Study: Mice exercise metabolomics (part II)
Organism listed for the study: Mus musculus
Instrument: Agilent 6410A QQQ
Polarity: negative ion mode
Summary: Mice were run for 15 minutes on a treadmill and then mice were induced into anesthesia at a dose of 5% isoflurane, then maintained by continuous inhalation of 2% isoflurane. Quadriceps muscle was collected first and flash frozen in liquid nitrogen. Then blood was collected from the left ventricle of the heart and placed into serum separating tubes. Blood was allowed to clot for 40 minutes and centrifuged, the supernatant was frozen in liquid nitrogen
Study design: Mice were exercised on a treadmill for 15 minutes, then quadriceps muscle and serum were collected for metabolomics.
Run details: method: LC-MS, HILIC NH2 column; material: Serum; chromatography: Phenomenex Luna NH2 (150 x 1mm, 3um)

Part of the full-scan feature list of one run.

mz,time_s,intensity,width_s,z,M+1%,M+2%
215.098,811,1.5e3,30,-,-,-
434.300,811,1.2e3,8,-,-,-
177.049,812,2.3e3,6,-,-,-
133.004,812,1.6e3,22,-,-,-
196.915,812,1.5e3,16,-,-,-
261.135,813,1.3e3,24,-,-,-
135.036,814,1.5e3,115,-,-,-
390.261,814,1.4e3,8,-,-,-
432.270,815,1.7e3,27,-,-,-
165.039,816,1.2e3,8,-,-,-
235.117,817,1.2e3,30,-,-,-
165.044,818,1.5e3,18,-,-,-
416.274,819,1.6e3,30,-,-,-
116.935,820,2.2e3,188,-,-,-
187.103,820,1.5e3,65,-,-,-
171.107,820,1.2e3,5,-,-,-
177.048,822,1.7e3,6,-,-,-
390.256,822,1.5e3,47,-,-,-
288.921,823,1.4e3,32,-,-,-
233.054,827,2.3e3,33,-,-,-
176.931,827,1.2e3,19,-,-,-
352.864,827,1.2e3,59,-,-,-
417.076,828,1.6e3,15,-,-,-
134.978,829,1.7e3,8,-,-,-
247.063,830,2.1e3,16,-,-,-
288.916,830,1.5e3,14,-,-,-
461.283,830,1.3e3,9,-,-,-
293.898,830,1.3e3,60,-,-,-
155.070,830,1.3e3,7,-,-,-
261.131,830,1.2e3,12,-,-,-
447.279,832,2.2e3,59,-,-,-
406.253,832,1.2e3,29,-,-,-
434.298,833,1.3e3,31,-,-,-
253.030,834,1.8e3,13,-,-,-
215.098,834,1.5e3,13,-,-,-
209.074,834,1.4e3,34,-,-,-
435.277,834,1.2e3,14,-,-,-
227.210,837,1.3e3,8,-,-,-
275.114,838,1.6e3,28,-,-,-
110.984,838,1.3e3,12,-,-,-
370.875,838,1.2e3,60,-,-,-
288.921,839,1.5e3,10,-,-,-
192.077,839,1.5e3,12,-,-,-
293.184,840,1.4e3,10,-,-,-
241.224,840,1.3e3,66,-,-,-
176.902,841,1.7e3,58,-,-,-
165.043,841,1.7e3,11,-,-,-
192.915,841,1.2e3,31,-,-,-
174.065,842,2.1e3,173,-,-,-
197.002,842,1.8e3,33,-,-,-
263.120,842,1.2e3,12,-,-,-
126.911,844,1.7e3,182,-,-,-
247.059,845,1.9e3,10,-,-,-
352.047,845,1.4e3,11,-,-,-
326.039,845,1.2e3,88,-,-,-
141.023,848,2.1e3,24,-,-,-
210.934,850,1.9e3,116,-,-,-
352.045,850,1.2e3,32,-,-,-
417.080,851,1.7e3,97,-,-,-
294.897,851,1.3e3,24,-,-,-
259.124,852,1.3e3,43,-,-,-
370.871,852,1.2e3,7,-,-,-
129.061,854,1.5e3,26,-,-,-
416.277,855,1.8e3,17,-,-,-
195.041,856,2.2e3,90,-,-,-
475.303,856,1.2e3,13,-,-,-
209.075,858,1.3e3,14,-,-,-
271.103,859,1.3e3,5,-,-,-
176.931,860,1.5e3,17,-,-,-
390.259,861,1.5e3,46,-,-,-
293.182,861,1.3e3,41,-,-,-
247.062,862,1.8e3,14,-,-,-
165.041,863,1.5e3,8,-,-,-
205.076,864,1.4e3,9,-,-,-
434.296,864,1.3e3,26,-,-,-
197.006,865,1.5e3,7,-,-,-
199.177,865,1.3e3,57,-,-,-
361.193,865,1.2e3,34,-,-,-
233.055,866,2.4e3,55,-,-,-
135.037,867,1.4e3,33,-,-,-
432.272,867,1.3e3,16,-,-,-
253.031,869,1.7e3,9,-,-,-
209.078,869,1.2e3,7,-,-,-
285.056,870,2.4e3,48,-,-,-
288.922,871,1.7e3,11,-,-,-
416.274,871,1.5e3,33,-,-,-
253.028,872,2.2e3,41,-,-,-
475.303,872,1.4e3,8,-,-,-
271.097,872,1.2e3,7,-,-,-
192.919,873,1.5e3,9,-,-,-
423.277,873,1.3e3,8,-,-,-
411.352,873,1.2e3,10,-,-,-
473.290,874,1.5e3,18,-,-,-
461.290,877,1.5e3,17,-,-,-
110.982,877,1.4e3,42,-,-,-
459.308,877,1.4e3,12,-,-,-
463.276,877,1.3e3,9,-,-,-
434.302,878,1.4e3,15,-,-,-
192.915,878,1.4e3,4,-,-,-
129.097,879,1.9e3,17,-,-,-
